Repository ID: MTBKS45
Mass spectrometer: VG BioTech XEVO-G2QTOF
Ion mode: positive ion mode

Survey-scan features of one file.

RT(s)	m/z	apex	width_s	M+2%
3	139.964	4.3e2	1	-
3	158.003	4.1e2	1	-
4	169.978	3.5e2	1	-
4	142.960	3.9e2	0	-
5	139.962	3.7e2	1	-
5	145.931	4.7e2	6	-
5	182.962	3.7e2	3	-
6	118.947	3.2e2	2	-
6	142.961	5.2e2	1	-
7	142.965	3.4e2	1	-
7	182.988	4.7e2	1	-
8	97.967	3.9e2	1	-
8	139.964	4.9e2	1	-
9	184.987	3.8e2	1	-
10	184.986	3.4e2	2	-
10	117.936	4.5e2	4	-
10	159.965	4.2e2	2	-
10	156.966	3.4e2	1	-
10	97.969	4.8e2	1	-
10	118.939	3.2e2	1	-
12	139.965	3.8e2	3	-
12	145.956	3.5e2	1	-
13	97.968	4.9e2	1	-
13	184.985	3.4e2	2	-
14	158.002	3.2e2	1	-
14	145.929	4.4e2	4	26
14	159.968	5.9e2	3	-
15	142.960	5.0e2	2	-
15	96.962	6.0e2	1	-
16	145.956	4.1e2	3	-
16	111.021	3.9e2	1	-
16	184.986	3.3e2	2	-
16	159.967	4.6e2	2	-
16	114.969	3.4e2	0	-
17	145.926	3.7e2	1	-
17	142.963	4.1e2	5	-
18	158.003	3.3e2	1	-
18	142.964	3.3e2	2	-
19	145.932	3.6e2	6	-
20	145.953	3.6e2	1	-
20	184.989	3.2e2	2	-
20	145.927	4.0e2	1	-
20	159.969	5.2e2	3	-
21	163.944	3.8e2	1	-
21	182.986	5.5e2	6	-
22	156.966	3.7e2	1	-
22	97.969	4.5e2	2	-
23	96.962	5.8e2	2	-
23	118.943	4.1e2	1	-
24	145.930	4.9e2	2	-
24	117.936	4.8e2	1	-
25	145.933	4.5e2	1	-
25	159.967	5.0e2	3	-
25	142.962	4.0e2	0	-
25	111.021	3.4e2	1	-
26	184.987	4.0e2	1	-
26	142.959	3.8e2	1	-
26	158.004	3.6e2	1	-
27	182.989	4.4e2	1	-
27	145.956	4.4e2	1	-
27	159.969	3.6e2	2	-
27	139.964	4.7e2	1	-
27	96.963	4.5e2	1	-
27	142.963	3.7e2	1	-
28	139.965	3.9e2	1	-
29	117.936	4.4e2	2	-
29	159.966	3.5e2	1	-
29	161.971	3.4e2	1	-
29	96.963	4.7e2	2	-
30	145.930	4.3e2	2	-
30	182.986	5.4e2	4	-
30	184.988	3.4e2	1	-
31	142.959	3.8e2	1	-
31	187.964	3.3e2	0	-
31	139.966	3.2e2	1	-
31	97.970	4.8e2	5	-
31	182.963	3.2e2	3	-
31	159.971	5.3e2	1	-
32	145.955	4.3e2	1	-
32	184.987	4.0e2	4	-
34	139.964	3.7e2	4	-
34	163.941	6.7e2	4	-
34	145.932	4.5e2	4	-
34	158.004	3.5e2	2	-
36	117.934	4.5e2	1	-
36	159.969	6.0e2	3	26
36	118.945	3.6e2	1	-
37	145.929	5.1e2	3	-
38	159.964	4.3e2	1	-
39	182.986	4.9e2	4	-
39	145.932	3.7e2	2	-
39	158.003	4.8e2	1	-
40	182.983	4.6e2	2	-
40	139.964	3.4e2	2	-
40	161.969	3.3e2	1	-
40	163.942	5.3e2	2	-
40	184.985	3.3e2	1	-
40	171.150	3.3e2	1	-
41	145.930	4.3e2	2	-
41	142.961	3.8e2	1	-
41	118.944	3.2e2	2	-
41	219.898	3.8e2	1	-
42	247.894	4.7e2	2	-
42	129.139	6.7e2	2	-
42	90.526	4.8e2	2	-
42	148.975	7.1e2	1	-
42	230.890	6.9e2	2	-
42	117.998	3.2e2	4	-
43	445.825	5.3e2	2	-
43	430.853	4.6e2	1	-
43	383.933	3.4e2	1	-
43	126.992	7.3e2	1	-
43	242.000	4.9e2	1	-
43	400.912	3.9e2	1	-
43	315.869	3.6e2	2	-
43	226.987	3.5e2	1	-
43	134.998	4.9e2	3	-
43	87.995	4.7e2	1	-
43	268.952	4.7e2	2	-
43	286.924	3.5e2	2	-
43	558.862	6.2e2	1	-
43	70.014	5.7e2	2	-
43	186.922	3.5e2	1	-
43	475.843	3.4e2	1	-
43	382.932	4.5e2	1	-
43	348.871	4.4e2	3	-
43	528.860	3.8e2	1	-
43	129.039	3.7e2	1	-
43	61.003	3.5e2	1	-
43	559.859	3.4e2	1	-
43	140.960	3.2e2	1	-
43	462.848	6.1e2	2	-
43	670.827	5.0e2	1	-
43	129.042	4.0e2	2	-
43	88.990	3.8e2	1	-
43	346.903	3.7e2	1	-
43	90.527	7.4e2	3	-
43	300.902	6.6e2	1	-
43	226.988	4.6e2	2	-
43	270.948	4.1e2	1	-
43	401.905	3.3e2	2	-
43	604.791	7.4e2	1	-
43	134.001	5.3e2	2	-
43	73.533	5.2e2	2	-
43	528.875	3.8e2	1	-
43	687.815	3.8e2	1	-
43	145.018	3.6e2	3	-
44	415.880	7.2e2	2	-
44	672.839	6.3e2	2	-
44	542.881	4.7e2	1	-
44	82.539	4.1e2	1	-
44	575.835	3.7e2	1	-
44	645.798	3.3e2	1	-
44	82.022	3.2e2	1	-
44	430.857	6.3e2	1	-
44	129.980	6.2e2	3	-
44	703.799	5.4e2	2	-
44	345.880	4.8e2	3	-
44	88.992	4.4e2	1	-
44	186.960	4.2e2	1	-
44	704.798	4.2e2	2	-
44	580.825	3.8e2	1	-
44	718.768	3.6e2	1	-
44	478.830	3.4e2	2	-
44	674.822	3.2e2	1	-
44	346.909	6.7e2	3	-
44	638.817	4.2e2	1	-
44	244.947	3.5e2	2	-
44	116.986	6.9e2	3	-
44	688.819	6.8e2	2	-
44	202.935	6.2e2	3	-
44	115.990	5.0e2	3	-
44	413.875	4.5e2	2	-
44	530.868	3.6e2	2	-
44	186.925	3.4e2	2	-
44	185.960	3.3e2	1	-
44	670.848	6.6e2	1	-
44	300.906	6.4e2	1	-
44	544.846	4.6e2	2	-
44	242.002	4.2e2	2	-
44	383.934	4.0e2	1	-
44	671.842	3.7e2	1	-
44	430.898	3.3e2	3	-
44	362.892	3.2e2	1	-
44	576.833	6.0e2	1	-
44	540.886	5.6e2	2	-
44	226.991	5.3e2	1	-
44	590.817	5.2e2	1	-
44	559.864	4.5e2	1	-
44	66.020	4.3e2	2	-
44	362.886	3.4e2	2	-
44	637.817	3.3e2	2	-
44	429.849	7.0e2	3	-
44	445.877	6.2e2	1	-
44	589.824	5.5e2	1	-
44	134.995	4.1e2	3	-
45	560.854	3.7e2	2	-
45	88.954	3.3e2	2	-
45	115.106	5.6e2	2	-
45	171.994	4.9e2	1	-
